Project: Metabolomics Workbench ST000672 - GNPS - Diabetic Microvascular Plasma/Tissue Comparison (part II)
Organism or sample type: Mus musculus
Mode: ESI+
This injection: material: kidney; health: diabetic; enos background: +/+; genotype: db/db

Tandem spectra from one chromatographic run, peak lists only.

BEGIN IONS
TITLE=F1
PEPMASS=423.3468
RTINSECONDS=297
423.3441 100
405.3217 3
350.3442 28
324.3233 18
321.2484 9
214.9956 12
197.1537 7
177.0959 4
172.9432 9
167.0966 8
151.0710 12
117.0727 2
109.1098 2
88.1151 6
END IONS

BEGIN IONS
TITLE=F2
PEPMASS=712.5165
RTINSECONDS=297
712.5065 68
710.1864 3
695.4701 3
695.4540 6
597.5187 3
597.4846 13
523.4718 100
523.4414 4
322.3010 6
184.0652 6
END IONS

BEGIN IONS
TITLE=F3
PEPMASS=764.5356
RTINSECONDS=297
764.5305 100
747.5681 2
747.5176 3
746.5231 5
746.4946 5
623.5306 3
623.4981 16
623.4543 2
621.5031 5
621.4804 2
621.4493 1
605.4855 2
579.5325 2
575.5026 4
502.2930 2
413.2679 2
383.2562 2
359.2448 2
339.2965 4
337.2784 9
313.2757 11
184.0740 7
END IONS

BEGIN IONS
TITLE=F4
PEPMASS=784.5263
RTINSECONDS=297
784.5269 100
767.5393 1
766.5686 3
766.5102 1
643.4735 4
625.5153 1
599.4995 16
598.4916 3
597.4811 2
313.2706 1
184.0728 14
END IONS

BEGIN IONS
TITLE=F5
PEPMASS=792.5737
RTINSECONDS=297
792.5833 100
790.0707 1
775.5859 1
775.5270 2
774.5780 1
774.5202 1
734.5849 2
734.5641 3
734.4495 1
733.4247 1
651.5468 3
651.5090 2
651.4888 1
631.3096 1
623.5058 2
599.5117 3
581.4814 1
561.2911 1
385.2697 1
311.2395 2
184.0728 18
125.0019 1
END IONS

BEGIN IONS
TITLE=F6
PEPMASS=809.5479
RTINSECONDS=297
792.5014 3
791.5787 15
624.5038 100
623.5010 19
549.4885 4
340.2926 3
339.2899 2
184.0733 8
END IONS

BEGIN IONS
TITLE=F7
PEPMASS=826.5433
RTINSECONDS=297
826.5385 100
823.9049 1
809.5129 1
808.5972 1
808.5718 1
739.4343 1
641.5136 2
549.4835 16
436.3352 1
419.3176 1
391.2826 1
184.0729 14
END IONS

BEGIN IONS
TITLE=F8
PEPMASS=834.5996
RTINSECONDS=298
816.5829 55
790.4953 3
776.5761 10
776.5365 5
776.5092 10
775.4863 7
775.4484 3
740.4683 12
740.4363 5
654.5240 12
654.3652 3
651.4951 8
649.5164 100
648.5160 5
641.4999 3
623.4971 23
604.3218 6
492.4763 6
492.4648 5
313.2664 5
264.2615 4
184.0727 45
END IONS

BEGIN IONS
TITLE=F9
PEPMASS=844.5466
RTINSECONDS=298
844.5416 100
841.8270 1
827.5354 1
786.5561 1
785.4724 20
671.5005 5
661.4787 17
605.5349 1
506.2284 2
505.2330 3
340.2991 1
339.2831 1
184.0700 3
END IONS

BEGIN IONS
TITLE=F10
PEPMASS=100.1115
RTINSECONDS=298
100.1140 100
83.0869 88
58.0666 6
55.0572 100
53.0419 7
END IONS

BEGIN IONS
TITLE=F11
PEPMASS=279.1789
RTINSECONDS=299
219.0908 18
219.0545 18
219.0137 6
218.0712 2
205.1096 2
205.0860 6
201.0452 52
196.1385 2
183.0338 6
173.0503 5
171.0315 3
159.0325 56
158.9964 55
149.0232 65
122.9943 2
121.0289 4
116.9883 2
98.9765 100
88.1136 21
54.9891 3
END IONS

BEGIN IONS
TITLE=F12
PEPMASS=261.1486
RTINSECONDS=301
261.1519 6
243.2203 23
219.0633 16
201.0927 10
160.0403 5
159.0295 32
159.0002 5
158.9904 14
141.0397 9
141.0085 59
140.0016 25
99.9811 18
98.9770 100
END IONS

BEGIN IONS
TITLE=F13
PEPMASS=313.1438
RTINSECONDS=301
313.1428 36
239.0779 5
205.0838 36
149.0220 100
121.0252 13
91.0543 62
65.0455 4
END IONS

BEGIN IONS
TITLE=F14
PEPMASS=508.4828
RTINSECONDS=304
508.4783 100
506.8849 20
168.1566 8
118.1292 10
118.1211 50
59.0627 23
END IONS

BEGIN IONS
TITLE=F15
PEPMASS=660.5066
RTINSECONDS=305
660.5040 69
519.4471 7
519.4308 7
313.2677 7
184.0731 100
END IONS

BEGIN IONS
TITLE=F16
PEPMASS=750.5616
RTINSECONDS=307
750.5606 100
748.1930 1
609.5281 1
609.4907 1
577.5117 2
496.3344 4
478.3307 2
184.0733 21
125.0016 1
86.0987 1
END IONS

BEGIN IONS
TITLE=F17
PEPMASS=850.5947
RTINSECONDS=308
850.5917 100
847.8815 1
832.5841 31
792.5903 2
792.5576 2
623.5108 1
184.0723 16
125.0014 1
END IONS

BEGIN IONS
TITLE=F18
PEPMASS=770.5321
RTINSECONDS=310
770.5386 100
753.5147 4
752.5580 2
752.5193 2
752.4767 2
629.5374 3
597.4855 75
585.4785 7
575.4980 16
500.2721 3
496.3352 2
359.2771 2
359.2485 3
343.2643 2
313.2770 6
184.0765 7
END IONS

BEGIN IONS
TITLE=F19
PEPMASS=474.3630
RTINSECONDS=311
474.3641 74
457.3453 100
457.3151 83
256.2606 33
201.0903 94
173.1013 48
173.0940 63
159.0793 7
145.1077 25
128.0677 6
123.0427 29
END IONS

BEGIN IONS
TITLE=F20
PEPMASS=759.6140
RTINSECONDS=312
701.5568 100
618.5153 2
184.0738 34
END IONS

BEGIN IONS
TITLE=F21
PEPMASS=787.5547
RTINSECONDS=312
770.5203 3
729.5181 9
646.4738 2
602.5114 100
601.5078 34
600.5053 38
599.5051 4
315.2820 4
314.2776 6
313.2708 4
184.0731 10
END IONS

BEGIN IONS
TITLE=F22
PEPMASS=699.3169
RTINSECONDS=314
697.3521 3
681.5413 55
675.5485 11
519.5032 35
518.4951 8
263.2602 18
262.2539 14
184.0733 100
END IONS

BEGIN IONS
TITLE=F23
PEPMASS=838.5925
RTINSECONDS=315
821.5499 11
820.5625 54
820.5262 29
802.5364 32
780.5428 78
778.4985 7
751.4255 5
669.4902 15
662.3788 10
653.5541 40
653.5211 27
651.5350 13
649.5203 31
649.4896 10
626.5259 12
625.5451 5
625.5101 18
478.3172 5
339.2955 11
185.0718 9
184.0728 100
END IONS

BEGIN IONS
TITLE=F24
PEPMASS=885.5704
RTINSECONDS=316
868.5776 5
868.5509 5
867.5698 2
825.4929 2
700.5363 7
627.5334 13
625.5183 100
393.2993 3
341.3128 2
339.2881 6
269.2234 2
END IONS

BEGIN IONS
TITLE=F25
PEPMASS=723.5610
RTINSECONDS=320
721.2261 2
664.4677 100
540.4754 71
500.4838 2
END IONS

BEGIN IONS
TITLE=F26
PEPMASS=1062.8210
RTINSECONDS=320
1062.8175 49
884.6028 3
847.5270 2
724.5455 12
723.5421 78
713.0416 2
712.5446 2
702.5621 14
701.5583 100
664.4652 17
540.4781 7
184.0742 18
END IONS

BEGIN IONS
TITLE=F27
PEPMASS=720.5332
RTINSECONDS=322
720.5314 100
718.2365 1
695.4969 1
691.4891 2
690.9937 5
680.4348 3
654.4112 1
650.4293 1
636.4022 1
519.5002 1
518.4942 9
501.4926 1
500.4835 9
461.7892 2
346.0095 1
280.2620 2
262.2567 1
185.0778 1
184.0734 6
END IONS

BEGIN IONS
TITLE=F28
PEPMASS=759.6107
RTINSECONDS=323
701.5587 100
184.0737 28
END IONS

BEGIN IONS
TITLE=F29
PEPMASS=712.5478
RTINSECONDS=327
702.5730 6
702.5493 9
701.5590 31
665.4437 5
664.4747 7
664.4498 7
653.4631 36
652.4595 9
597.5074 4
597.4748 7
571.4689 100
541.4708 4
540.4762 10
529.4777 24
528.4678 3
518.4764 3
184.0724 32
END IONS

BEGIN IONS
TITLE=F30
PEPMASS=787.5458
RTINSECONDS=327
646.4885 100
645.4832 8
602.5197 20
601.5157 5
END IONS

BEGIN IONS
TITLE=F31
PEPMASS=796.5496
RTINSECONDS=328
796.5500 50
779.5236 12
623.5013 100
611.5211 2
526.2883 5
385.2721 5
184.0739 3
END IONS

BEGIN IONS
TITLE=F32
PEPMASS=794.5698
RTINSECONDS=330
794.5635 100
777.5580 1
777.5245 1
736.5663 1
736.5232 1
712.5453 1
653.5364 1
625.5164 1
609.5219 14
605.5405 1
537.2757 1
385.2762 1
341.2938 1
340.2936 1
339.2836 1
184.0731 15
END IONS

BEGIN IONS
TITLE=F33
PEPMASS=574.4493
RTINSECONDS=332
574.4542 100
572.6199 3
557.4246 4
557.4070 14
539.4376 5
539.3965 17
539.3877 5
385.2505 15
311.2358 16
293.2226 16
229.1817 65
209.1326 2
199.1562 6
173.1529 9
171.1153 4
155.1557 1
155.1407 5
149.0936 3
131.0889 4
END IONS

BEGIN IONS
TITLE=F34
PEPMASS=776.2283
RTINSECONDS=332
776.2339 100
741.1845 11
730.5372 7
717.4559 10
689.5747 16
689.5501 25
635.4886 6
601.5193 7
591.5198 14
590.5328 8
589.5168 8
503.1129 13
445.1164 14
429.0895 20
371.1028 35
355.0695 36
341.0191 18
297.0860 9
281.0513 13
267.0012 9
223.0650 7
184.0735 34
END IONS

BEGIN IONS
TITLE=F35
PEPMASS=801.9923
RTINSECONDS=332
799.9625 5
785.5499 4
784.5425 8
780.5386 23
768.5457 4
743.4559 40
743.4171 8
742.5074 8
742.4706 5
619.5076 4
619.4659 44
618.4635 10
617.5314 5
616.5326 12
615.5240 10
597.4791 23
465.2366 4
328.2989 4
185.0770 8
184.0735 100
146.9829 6
124.9997 6
END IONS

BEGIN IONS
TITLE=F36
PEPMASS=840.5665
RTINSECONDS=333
840.5770 100
823.5514 3
822.5936 6
805.5410 1
802.5433 2
782.5553 54
781.5493 8
780.5388 2
763.4971 2
737.5275 3
699.5027 1
697.5099 1
651.5397 2
627.5295 1
623.5058 19
580.5403 1
580.5132 2
578.5326 2
385.2747 6
341.3051 2
185.0771 2
184.0727 17
END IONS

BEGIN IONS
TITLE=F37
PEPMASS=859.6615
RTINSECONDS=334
859.6622 100
842.5228 3
841.6331 2
841.5633 1
801.5936 4
801.5633 2
801.5419 1
800.5474 1
799.4979 1
674.5191 1
626.5057 1
625.5192 18
623.5088 4
623.4808 1
599.5078 4
580.5294 1
577.5251 2
469.3234 1
283.0337 2
283.0174 3
262.0506 2
184.0730 17
END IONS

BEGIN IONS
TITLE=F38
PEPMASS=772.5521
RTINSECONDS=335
772.5409 100
755.5209 3
740.5316 1
713.4505 2
646.4904 3
631.5187 1
599.5043 24
589.4567 2
587.5450 1
587.5289 3
585.5209 1
577.5147 2
502.2927 13
496.3369 2
388.2572 1
385.2695 2
361.2746 12
313.2748 2
269.2280 1
195.0066 1
184.0739 10
171.1127 1
END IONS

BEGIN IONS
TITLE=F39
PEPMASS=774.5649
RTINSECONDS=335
774.5584 100
757.5429 1
756.5601 1
633.4887 9
601.5176 10
599.5002 2
589.5177 25
184.0740 14
END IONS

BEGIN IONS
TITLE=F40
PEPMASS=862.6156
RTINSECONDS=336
862.6180 44
844.6065 29
804.5523 100
700.5699 5
682.5615 12
677.5526 5
538.5183 4
520.5085 22
502.4955 4
264.2691 9
184.0729 12
END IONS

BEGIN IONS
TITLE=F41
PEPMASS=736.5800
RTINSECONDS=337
736.5804 61
595.4707 100
574.5286 11
573.5288 4
556.5237 6
555.5184 3
551.4997 24
313.2753 3
184.0747 17
END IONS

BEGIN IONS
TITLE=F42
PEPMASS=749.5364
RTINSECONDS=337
749.5436 100
732.5516 2
623.5005 15
577.5195 94
576.5076 20
575.5102 3
313.2736 4
185.0791 3
184.0746 13
END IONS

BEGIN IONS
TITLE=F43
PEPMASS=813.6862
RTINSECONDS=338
813.6764 50
805.5568 8
804.5537 7
755.5409 19
731.5396 3
730.5371 3
672.5062 100
671.5103 5
628.5382 50
627.5323 9
626.5214 4
614.5187 3
613.5262 5
184.0746 22
END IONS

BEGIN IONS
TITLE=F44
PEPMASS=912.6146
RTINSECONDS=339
854.5688 68
727.5694 2
652.5366 100
651.5342 17
342.3092 3
341.3066 3
184.0744 7
END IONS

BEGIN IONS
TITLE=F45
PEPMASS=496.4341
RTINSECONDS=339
496.4351 100
479.4771 24
478.4265 5
478.3304 6
450.4321 1
368.3819 3
283.1755 2
184.0752 9
141.1647 1
128.0730 2
104.1092 1
71.0884 1
END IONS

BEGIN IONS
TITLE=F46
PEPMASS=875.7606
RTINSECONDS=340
858.5884 36
857.6139 29
855.5754 29
855.5538 71
854.5818 73
840.5358 29
817.5997 21
817.5604 95
817.5349 83
804.5410 28
792.5577 56
788.5383 58
788.4802 14
787.6462 21
651.5320 19
647.5134 51
625.5093 56
615.5693 18
615.5331 100
615.5085 46
368.2113 19
184.0748 88
END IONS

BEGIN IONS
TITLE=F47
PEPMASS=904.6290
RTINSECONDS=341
887.5641 14
627.5344 100
341.3062 7
END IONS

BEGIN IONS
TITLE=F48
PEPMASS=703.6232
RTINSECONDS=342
701.3314 8
685.5639 19
185.1687 5
185.0663 4
184.9633 7
184.8577 6
184.0738 100
166.0632 3
125.0007 12
86.0985 4
END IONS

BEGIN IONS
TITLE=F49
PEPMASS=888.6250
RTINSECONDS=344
830.5648 100
703.5658 3
628.5347 74
627.5281 12
342.3089 4
341.3058 5
184.0726 11
END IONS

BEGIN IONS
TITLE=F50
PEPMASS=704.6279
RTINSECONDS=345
702.3302 7
686.5668 16
185.0759 42
184.9625 4
184.0736 100
166.0634 2
125.0006 10
86.0983 4
END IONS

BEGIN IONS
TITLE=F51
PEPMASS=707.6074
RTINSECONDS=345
704.5860 3
689.5800 6
188.0862 3
187.0808 14
186.0776 54
185.0762 54
184.0737 100
127.0028 3
125.0009 3
END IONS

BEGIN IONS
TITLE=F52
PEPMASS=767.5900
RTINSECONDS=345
750.5306 9
626.5231 3
578.5219 100
577.5175 12
END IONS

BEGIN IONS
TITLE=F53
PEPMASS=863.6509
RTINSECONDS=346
845.6151 100
805.5521 11
780.5572 3
701.5758 12
683.5641 36
682.5654 5
678.5468 4
603.5344 41
539.5215 9
538.5215 3
521.5110 58
520.5068 20
503.4995 11
502.4975 4
491.5001 3
265.2728 12
264.2687 19
184.0726 3
END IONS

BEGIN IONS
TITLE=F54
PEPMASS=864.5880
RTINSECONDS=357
864.5975 49
806.5682 100
184.0737 16
END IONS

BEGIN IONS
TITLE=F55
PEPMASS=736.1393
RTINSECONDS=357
595.4739 52
185.0806 56
184.0747 100
END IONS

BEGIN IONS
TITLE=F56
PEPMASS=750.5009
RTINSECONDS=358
750.5042 93
733.5414 4
733.5139 4
609.4858 100
581.4949 2
577.5164 77
184.0774 4
END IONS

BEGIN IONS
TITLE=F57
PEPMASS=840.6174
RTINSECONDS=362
782.5663 100
655.5536 16
654.5500 4
184.0730 27
END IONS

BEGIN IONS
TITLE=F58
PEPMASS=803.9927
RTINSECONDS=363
784.5742 49
783.5735 100
782.5705 92
782.4812 3
629.5708 3
628.5477 8
185.0775 7
184.0732 84
END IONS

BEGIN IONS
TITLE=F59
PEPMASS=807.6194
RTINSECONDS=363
804.9951 24
624.5048 3
551.3312 3
497.3432 4
496.3382 4
185.0753 37
184.9636 5
184.8580 6
184.0733 100
166.0632 3
125.0005 12
86.0984 5
END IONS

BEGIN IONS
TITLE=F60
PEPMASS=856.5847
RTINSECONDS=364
856.5814 100
839.5620 3
807.5794 1
807.5593 1
806.5629 1
579.5337 16
184.0742 13
END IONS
